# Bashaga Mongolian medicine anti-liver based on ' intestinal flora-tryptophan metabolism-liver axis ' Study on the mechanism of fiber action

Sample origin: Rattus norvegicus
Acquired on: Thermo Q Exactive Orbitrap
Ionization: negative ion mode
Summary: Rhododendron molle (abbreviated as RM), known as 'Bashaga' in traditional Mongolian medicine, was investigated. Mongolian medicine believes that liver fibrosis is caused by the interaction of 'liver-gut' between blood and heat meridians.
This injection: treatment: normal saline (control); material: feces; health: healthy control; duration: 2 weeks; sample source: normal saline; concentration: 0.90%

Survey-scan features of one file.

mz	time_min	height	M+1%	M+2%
170.0449	1.51	1.3e5	-	-
413.1297	1.51	1.3e5	-	-
234.0617	1.51	1.2e5	-	-
136.9903	1.51	1.1e5	-	-
239.0227	1.51	1.1e5	-	-
204.0507	1.51	1.1e5	-	-
271.0128	1.51	1.1e5	-	-
197.0212	1.51	1.0e5	-	-
275.0887	1.51	1.0e5	-	-
174.0399	1.51	1.0e5	-	-
254.0339	1.51	1.0e5	-	-
227.1146	1.51	9.9e4	-	-
237.0072	1.51	9.2e4	-	-
245.0775	1.51	9.1e4	-	-
591.0872	1.51	8.8e4	-	-
194.0123	1.51	8.8e4	-	-
203.0126	1.51	8.7e4	-	-
280.0135	1.51	8.6e4	-	-
253.1194	1.51	8.1e4	-	-
210.0436	1.51	7.9e4	-	-
201.0875	1.51	7.4e4	-	-
322.9921	1.51	6.6e4	-	-
361.1256	1.51	6.6e4	-	-
387.1406	1.51	6.5e4	-	-
318.9994	1.51	6.4e4	-	-
605.1936	1.51	6.1e4	-	-
485.1516	1.54	4.2e5	43	-
728.2103	1.54	3.8e5	32	-
471.1357	1.54	3.5e5	-	-
483.1356	1.54	3.4e5	-	-
445.1317	1.54	3.2e5	-	-
536.1470	1.54	3.1e5	-	-
238.1294	1.54	3.0e5	-	-
174.0763	1.54	2.2e5	-	-
219.0506	1.54	2.1e5	-	-
429.1249	1.54	2.0e5	-	-
337.0779	1.54	2.0e5	-	-
236.0232	1.54	2.0e5	-	-
200.0670	1.54	1.9e5	-	-
338.1097	1.54	1.9e5	-	-
458.0237	1.54	1.8e5	-	-
602.0782	1.54	1.8e5	-	-
476.1256	1.54	1.7e5	-	-
129.0181	1.54	1.7e5	-	-
253.0927	1.54	1.7e5	-	-
173.0923	1.54	1.6e5	-	-
344.0835	1.54	1.5e5	-	-
182.0216	1.54	1.4e5	-	-
244.0935	1.54	1.4e5	-	-
739.2140	1.54	1.3e5	-	-
231.0984	1.54	1.2e5	-	-
191.0554	1.54	1.1e5	-	-
160.0242	1.54	1.1e5	-	-
117.0181	1.54	1.0e5	-	-
635.2038	1.54	1.0e5	-	-
989.3184	1.54	1.0e5	-	-
283.1036	1.54	1.0e5	-	-
506.1363	1.54	1.0e5	-	-
648.0835	1.54	1.0e5	-	-
873.2720	1.54	9.9e4	-	-
299.0986	1.54	9.8e4	-	-
411.0234	1.54	9.7e4	-	-
171.0403	1.54	9.3e4	-	-
336.9872	1.54	9.2e4	-	-
303.1199	1.54	9.1e4	-	-
401.1306	1.54	9.0e4	-	-
454.0052	1.54	8.8e4	-	-
461.1517	1.54	8.0e4	-	-
233.0665	1.54	7.8e4	-	-
232.0394	1.54	7.4e4	-	-
458.0609	1.54	7.3e4	-	-
180.0407	1.54	7.1e4	-	-
503.0219	1.54	7.1e4	-	-
234.0076	1.54	7.0e4	-	-
223.1085	1.54	6.5e4	-	-
383.0133	1.54	5.3e4	-	-
386.0942	1.58	1.2e5	-	-
557.0805	1.58	1.1e5	-	-
457.0159	1.58	9.8e4	-	-
158.9776	1.58	9.3e4	-	-
214.8795	1.61	3.7e5	-	-
187.8602	1.61	2.0e5	-	-
141.8670	1.61	1.7e5	-	-
301.9054	1.61	1.6e5	-	-
189.8573	1.61	1.4e5	-	-
143.8641	1.61	1.4e5	-	-
303.9024	1.61	9.7e4	-	-
620.0759	1.61	7.4e4	-	-
261.9782	1.61	3.3e4	-	-
241.8988	1.65	4.3e5	-	-
186.8968	1.65	8.7e4	-	-
201.9055	1.65	3.2e4	-	-
330.9216	1.65	2.4e4	-	-
209.9485	1.69	2.7e5	-	-
173.9254	1.69	1.2e5	-	-
287.9263	1.69	1.1e5	-	-
289.9232	1.69	7.2e4	-	-
208.9359	1.69	6.9e4	-	-
197.8891	1.69	5.7e4	-	-
219.8451	1.69	5.3e4	-	-
211.9461	1.69	5.3e4	-	-
251.9493	1.69	4.2e4	-	-
355.9432	1.69	4.0e4	-	-
246.8952	1.69	3.9e4	-	-
152.8940	1.69	3.4e4	-	-
305.9181	1.69	3.1e4	-	-
192.9582	1.69	2.8e4	-	-
185.8921	1.69	2.8e4	-	-
181.9168	1.69	2.3e4	-	-
198.9358	1.72	6.6e4	-	-
268.5055	1.72	3.5e4	-	-
249.8919	1.72	3.2e4	-	-
291.9888	1.76	5.9e4	-	-
205.8604	1.76	5.3e4	-	-
297.8271	1.76	2.6e4	-	-
170.9407	1.76	2.2e4	-	-
213.8743	1.76	1.8e4	-	-
186.9331	1.76	1.7e4	-	-
161.8838	1.76	1.5e4	-	-
174.9553	1.80	3.1e5	-	-
205.8392	1.80	2.6e5	-	-
102.9475	1.80	1.1e5	-	-
217.8653	1.80	7.7e4	-	-
362.8755	1.80	7.0e4	-	-
205.9150	1.80	6.4e4	-	-
163.9127	1.80	5.3e4	-	-
187.8729	1.80	4.5e4	-	-
148.9178	1.80	4.3e4	-	-
235.8436	1.80	4.2e4	-	-
291.8838	1.80	3.6e4	-	-
159.8859	1.80	3.5e4	-	-
245.9034	1.80	3.3e4	-	-
183.8763	1.80	3.0e4	-	-
153.0217	1.80	2.6e4	-	-
338.8595	1.80	2.5e4	-	-
120.8977	1.80	2.4e4	-	-
227.8942	1.80	2.2e4	-	-
221.8746	1.80	2.1e4	-	-
116.9329	1.80	1.8e4	-	-
186.8553	1.80	1.8e4	-	-
241.8925	1.80	1.6e4	-	-
146.9376	1.83	4.9e5	-	-
133.0131	1.83	4.8e5	5	-
190.9277	1.83	2.9e5	-	-
216.8533	1.83	2.4e5	-	-
224.9210	1.83	1.6e5	-	-
187.9411	1.83	1.2e5	-	-
127.8691	1.83	1.0e5	-	-
215.8681	1.83	9.5e4	-	-
196.8845	1.83	8.7e4	-	-
159.8591	1.83	7.6e4	-	-
197.9018	1.83	6.8e4	-	-
146.9604	1.83	6.7e4	-	-
115.0025	1.83	6.0e4	-	-
232.9392	1.83	5.2e4	-	-
188.8576	1.83	5.1e4	-	-
233.8557	1.83	4.7e4	-	-
116.9316	1.83	4.6e4	-	-
257.8565	1.83	4.6e4	-	-
160.8918	1.83	4.5e4	-	-
156.8939	1.83	4.0e4	-	-
251.0050	1.83	3.5e4	-	-
280.8683	1.83	3.4e4	-	-
173.8704	1.83	3.1e4	-	-
178.8833	1.83	3.0e4	-	-
218.8529	1.83	2.9e4	-	-
369.8439	1.83	2.8e4	-	-
118.9974	1.83	2.7e4	-	-
249.9291	1.83	2.6e4	-	-
274.8590	1.83	2.1e4	-	-
221.9021	1.83	2.1e4	-	-
184.9143	1.83	1.9e4	-	-
239.0771	1.83	1.8e4	-	-
370.7898	1.83	1.7e4	-	-
321.0828	1.87	2.1e5	14	-
163.9279	1.87	1.1e5	-	-
303.0723	1.87	1.1e5	-	-
201.8015	1.87	9.7e4	-	-
175.0604	1.87	8.1e4	-	-
242.8873	1.87	6.3e4	-	-
129.9352	1.87	6.0e4	-	-
248.9216	1.87	5.0e4	-	-
136.9087	1.87	4.1e4	-	-
421.0080	1.87	3.6e4	-	-
206.8240	1.87	3.4e4	-	-
341.8363	1.87	3.4e4	-	-
205.9353	1.87	3.2e4	-	-
171.8653	1.87	2.9e4	-	-
251.8221	1.87	2.9e4	-	-
297.7333	1.87	2.5e4	-	-
181.8380	1.87	2.3e4	-	-
219.8622	1.87	2.2e4	-	-
316.8697	1.87	2.2e4	-	-
173.8625	1.87	2.0e4	-	-
103.9190	1.90	2.0e5	-	-
191.9456	1.90	1.6e5	-	-
317.9367	1.90	1.1e5	-	-
232.8584	1.90	1.1e5	-	-
179.8410	1.90	7.3e4	-	-
239.9031	1.90	6.6e4	-	-
259.8352	1.90	5.1e4	-	-
187.8499	1.90	4.3e4	-	-
217.8605	1.90	4.1e4	-	-
180.9181	1.90	4.1e4	-	-
214.8589	1.90	2.9e4	-	-
290.8540	1.90	2.6e4	-	-
220.8727	1.90	2.5e4	-	-
268.8126	1.90	2.3e4	-	-
116.8936	1.90	2.1e4	-	-
216.8889	1.90	1.8e4	-	-
279.8484	1.90	1.7e4	-	-
483.1358	1.93	1.7e5	16	-
204.8632	1.93	1.1e5	-	-
179.9355	1.93	1.1e5	-	-
216.8807	1.93	1.0e5	-	-
162.8925	1.93	6.2e4	-	-
214.8919	1.93	5.5e4	-	-
188.9121	1.93	4.7e4	-	-
178.9151	1.93	3.9e4	-	-
200.8583	1.93	3.4e4	-	-
228.9044	1.93	2.9e4	-	-
233.8432	1.93	2.6e4	-	-
250.8462	1.93	2.5e4	-	-
378.7785	1.93	2.4e4	-	-
134.8956	1.93	2.1e4	-	-
363.8764	1.93	1.8e4	-	-
173.0448	1.93	1.7e4	-	-
161.9127	1.97	3.0e5	-	-
195.9054	1.97	2.2e5	-	-
207.8362	1.97	2.1e5	-	-
146.9649	1.97	2.0e5	-	-
217.0826	1.97	1.7e5	-	-
207.9181	1.97	1.6e5	-	-
247.8923	1.97	1.3e5	-	-
225.9263	1.97	1.2e5	-	-
224.9085	1.97	9.9e4	-	-
324.8462	1.97	7.9e4	-	-
177.8439	1.97	7.2e4	-	-
163.8460	1.97	7.1e4	-	-
206.8603	1.97	7.0e4	-	-
161.8489	1.97	6.6e4	-	-
226.9088	1.97	5.9e4	-	-
344.9559	1.97	5.0e4	-	-
123.9008	1.97	4.9e4	-	-
261.8750	1.97	4.6e4	-	-
314.9686	1.97	4.6e4	-	-
196.9257	1.97	4.1e4	-	-
229.0464	1.97	4.0e4	-	-
233.8795	1.97	3.4e4	-	-
106.9424	1.97	3.1e4	-	-
207.8317	1.97	3.1e4	-	-
295.8434	1.97	3.0e4	-	-
244.8845	1.97	2.7e4	-	-
245.9710	1.97	2.5e4	-	-
305.8607	1.97	2.5e4	-	-
308.8739	1.97	2.3e4	-	-
308.8638	1.97	2.3e4	-	-
305.8405	1.97	2.1e4	-	-
136.0393	1.97	1.9e4	-	-
101.9325	1.97	1.9e4	-	-
202.9284	1.97	1.9e4	-	-
172.0607	2.01	4.2e5	7	-
251.8458	2.01	4.1e5	-	-
122.8930	2.01	3.4e5	-	-
176.8361	2.01	2.7e5	-	-
178.8332	2.01	2.4e5	-	-
276.8678	2.01	2.3e5	-	-
125.8720	2.01	1.9e5	-	-
322.1144	2.01	1.4e5	15	-
240.9019	2.01	1.4e5	-	-
259.8777	2.01	1.3e5	-	-
124.8901	2.01	1.2e5	-	-
157.8620	2.01	1.2e5	-	-
231.8824	2.01	1.1e5	-	-
203.8553	2.01	9.5e4	-	-
262.0021	2.01	9.3e4	-	-
203.8448	2.01	8.8e4	-	-
163.8965	2.01	8.6e4	-	-
180.8303	2.01	7.9e4	-	-
234.8556	2.01	7.5e4	-	-
209.8333	2.01	7.4e4	-	-
104.9267	2.01	6.7e4	-	-
213.9161	2.01	6.6e4	-	-
189.8655	2.01	6.2e4	-	-
128.0706	2.01	6.0e4	-	-
278.8413	2.01	5.8e4	-	-
217.8536	2.01	5.6e4	-	-
220.8341	2.01	5.2e4	-	-
258.9017	2.01	5.1e4	-	-
119.9064	2.01	4.5e4	-	-
260.9942	2.01	4.3e4	-	-
192.9282	2.01	4.3e4	-	-
213.8827	2.01	3.8e4	-	-
247.8536	2.01	3.8e4	-	-
297.9828	2.01	3.5e4	-	-
228.8208	2.01	3.4e4	-	-
229.9156	2.01	3.2e4	-	-
162.9129	2.01	3.2e4	-	-
178.9770	2.01	3.2e4	-	-
246.8863	2.01	2.9e4	-	-
295.7363	2.01	2.7e4	-	-
189.8700	2.01	2.6e4	-	-
164.9263	2.01	2.6e4	-	-
200.8804	2.01	2.3e4	-	-
223.8717	2.01	2.3e4	-	-
129.8661	2.01	2.2e4	-	-
350.1094	2.04	4.2e5	19	-
337.9946	2.04	8.1e4	-	-
182.0451	2.04	4.2e4	-	-
209.9184	2.04	3.9e4	-	-
450.0345	2.04	3.7e4	-	-
189.8504	2.04	3.6e4	-	-
454.0419	2.04	2.1e4	-	-
244.0461	2.07	1.6e5	-	-
173.0560	2.07	6.6e4	-	-
783.1498	2.07	5.5e4	-	-
200.9970	2.07	5.1e4	-	-
333.1308	2.07	5.0e4	-	-
333.0955	2.07	5.0e4	-	-
580.1730	2.07	4.7e4	-	-
323.0287	2.07	4.0e4	-	-
289.9368	2.07	3.1e4	-	-
159.0290	2.07	2.6e4	-	-
503.1622	2.11	5.0e5	21	-
236.0232	2.11	4.0e5	-	-
233.9722	2.11	3.8e5	-	-
665.2146	2.11	3.7e5	23	-
245.0778	2.11	3.7e5	-	-
188.0016	2.11	2.9e5	-	-
150.0412	2.11	2.7e5	-	-
314.0554	2.11	2.5e5	-	-
231.0983	2.11	2.3e5	-	-
227.9365	2.11	2.0e5	-	-
101.0231	2.11	2.0e5	-	-
184.0720	2.11	1.9e5	-	-
197.0422	2.11	1.9e5	-	-
288.1203	2.11	1.8e5	-	-
222.9915	2.11	1.8e5	-	-
209.0120	2.11	1.6e5	-	-
140.0819	2.11	1.6e5	-	-
459.1358	2.11	1.6e5	-	-
728.2100	2.11	1.6e5	26	-
153.0296	2.11	1.4e5	-	-
711.2199	2.11	1.4e5	33	-
217.1189	2.11	1.4e5	-	-
603.1779	2.11	1.4e5	-	-
262.0569	2.11	1.3e5	-	-
125.0233	2.11	1.2e5	-	-
476.1259	2.11	1.2e5	-	-
158.0449	2.11	1.2e5	-	-
266.0705	2.11	1.2e5	-	-
198.0878	2.11	1.1e5	-	-
244.9392	2.11	1.1e5	-	-
519.1567	2.11	1.1e5	24	-
413.1303	2.11	1.1e5	-	-
208.0280	2.11	1.0e5	-	-
174.0763	2.11	1.0e5	-	-
305.0812	2.11	9.9e4	-	-
187.1081	2.11	9.9e4	-	-
536.1471	2.11	9.8e4	-	-
224.0230	2.11	8.9e4	-	-
204.0872	2.11	8.9e4	-	-
165.0218	2.11	8.9e4	-	-
228.0987	2.11	8.8e4	-	-
200.9490	2.11	8.7e4	-	-
262.0933	2.11	8.7e4	-	-
163.0240	2.11	8.5e4	-	-
251.0771	2.11	8.4e4	-	-
357.0499	2.11	8.1e4	-	-
135.0433	2.11	8.0e4	-	-
291.0836	2.11	8.0e4	-	-
567.1609	2.11	7.9e4	-	-
242.0780	2.11	7.8e4	-	-
306.1131	2.11	7.6e4	-	-
218.1029	2.11	7.5e4	-	-
185.0447	2.11	7.1e4	-	-
178.0172	2.11	7.0e4	-	-
499.0397	2.11	6.7e4	-	-
386.0945	2.11	6.6e4	-	-
306.9218	2.11	6.1e4	-	-
185.0561	2.11	5.8e4	-	-
139.0503	2.11	5.8e4	-	-
318.1307	2.11	5.7e4	-	-
233.0123	2.11	5.7e4	-	-
355.1250	2.11	5.6e4	-	-
361.1258	2.11	5.6e4	-	-
176.9855	2.11	5.5e4	-	-
269.8793	2.11	5.3e4	-	-
261.9293	2.11	5.3e4	-	-
267.0183	2.11	5.2e4	-	-
643.1722	2.11	5.2e4	-	-
371.1196	2.11	5.2e4	-	-
278.1245	2.11	5.0e4	-	-
681.2082	2.11	5.0e4	-	-
283.9980	2.11	5.0e4	-	-
294.0292	2.11	4.7e4	-	-
189.0397	2.11	4.7e4	-	-
227.0228	2.11	4.5e4	-	-
158.0813	2.11	4.4e4	-	-
273.1095	2.11	4.4e4	-	-
